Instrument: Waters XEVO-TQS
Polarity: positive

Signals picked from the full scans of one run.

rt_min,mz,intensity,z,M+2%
9.36,224.172,1.8e7,-,-
9.36,223.916,1.8e7,-,-
9.36,223.788,1.8e7,-,-
9.36,224.236,1.7e7,-,-
9.36,224.108,1.7e7,-,-
9.36,181.011,1.7e7,-,-
9.36,223.980,1.7e7,-,-
9.36,224.044,1.7e7,-,-
9.36,143.932,1.6e7,-,-
9.36,181.780,1.5e7,-,-
9.36,180.883,1.5e7,-,-
9.36,181.331,1.2e7,-,-
9.36,181.716,1.1e7,-,-
9.40,183.188,9.5e7,-,-
9.40,182.868,9.4e7,-,-
9.40,182.804,8.8e7,-,-
9.40,182.676,7.9e7,-,-
9.40,182.612,7.5e7,-,-
9.40,182.548,6.7e7,-,-
9.40,154.819,5.2e7,-,-
9.40,154.883,4.9e7,-,-
9.40,154.947,4.7e7,-,-
9.40,155.139,4.6e7,-,-
9.40,155.075,4.5e7,-,-
9.40,154.755,4.3e7,-,-
9.40,155.011,4.2e7,-,-
9.40,155.203,4.1e7,-,-
9.40,155.267,3.9e7,-,-
9.40,154.627,3.7e7,-,-
9.40,154.691,3.5e7,-,-
9.40,154.563,3.3e7,-,-
9.40,155.331,3.0e7,-,-
9.40,154.499,2.5e7,-,-
9.40,155.395,2.3e7,-,-
9.40,224.364,1.3e7,-,-
9.40,99.743,7.7e6,-,-
9.50,235.891,4.2e7,-,-
9.50,234.034,4.2e7,-,-
9.50,233.778,4.0e7,-,-
9.50,235.955,3.9e7,-,-
9.50,235.827,3.9e7,-,-
9.50,236.147,3.9e7,-,-
9.50,236.083,3.8e7,-,-
9.50,233.714,3.7e7,-,-
9.50,233.906,3.6e7,-,-
9.50,235.699,3.6e7,-,-
9.50,233.970,3.6e7,-,-
9.50,234.162,3.5e7,-,-
9.50,235.763,3.5e7,-,-
9.50,233.842,3.5e7,-,-
9.50,234.098,3.4e7,-,-
9.50,236.019,3.3e7,-,-
9.50,233.585,3.2e7,-,-
9.50,235.635,3.2e7,-,-
9.50,233.649,3.2e7,-,-
9.50,234.290,3.1e7,-,-
9.50,234.226,3.0e7,-,-
9.50,233.521,2.9e7,-,-
9.50,235.571,2.9e7,-,-
9.50,236.275,2.8e7,-,-
9.50,236.211,2.7e7,-,-
9.50,233.457,2.5e7,-,-
9.50,235.507,2.4e7,-,-
9.50,234.354,2.4e7,-,-
9.50,236.339,2.3e7,-,-
9.50,233.393,1.7e7,-,-
9.50,236.403,1.5e7,-,-
9.50,238.004,1.1e7,-,-
9.50,237.684,8.4e6,-,-
9.50,238.196,7.6e6,-,-
9.50,236.531,7.0e6,-,-
9.50,324.769,5.6e6,-,-
9.50,235.058,5.0e6,-,-
9.50,237.364,5.0e6,-,-
9.50,236.595,4.4e6,-,-
9.50,237.300,3.9e6,-,-
9.50,322.976,3.8e6,-,-
9.50,237.235,3.7e6,-,-
9.50,325.089,3.4e6,-,-
9.50,322.656,3.1e6,-,-
9.50,324.577,2.9e6,-,-
9.53,324.705,4.1e6,-,-
9.53,177.745,3.9e6,-,-
9.53,325.281,3.4e6,-,-
9.53,178.386,3.4e6,-,-
9.53,177.809,3.2e6,-,-
9.53,236.915,3.1e6,-,-
9.53,326.946,2.6e6,-,-
9.53,199.518,2.4e6,-,-
9.53,69.066,2.1e6,-,-
9.57,311.194,2.5e6,-,-
9.57,278.282,2.5e6,-,-
9.60,236.723,2.7e6,-,-
9.60,179.282,2.4e6,-,-
9.60,219.241,2.0e6,-,-
9.60,218.793,1.9e6,-,-
9.64,194.331,2.7e6,-,-
9.64,158.085,1.7e6,-,-
9.67,221.291,1.7e6,-,-
9.70,121.902,1.7e6,-,-
9.74,222.571,2.1e6,-,-
9.74,220.906,1.8e6,-,-
9.77,218.985,3.2e6,-,-
9.81,293.778,2.3e6,-,-
9.81,160.519,1.8e6,-,-
9.87,179.346,2.3e6,-,-
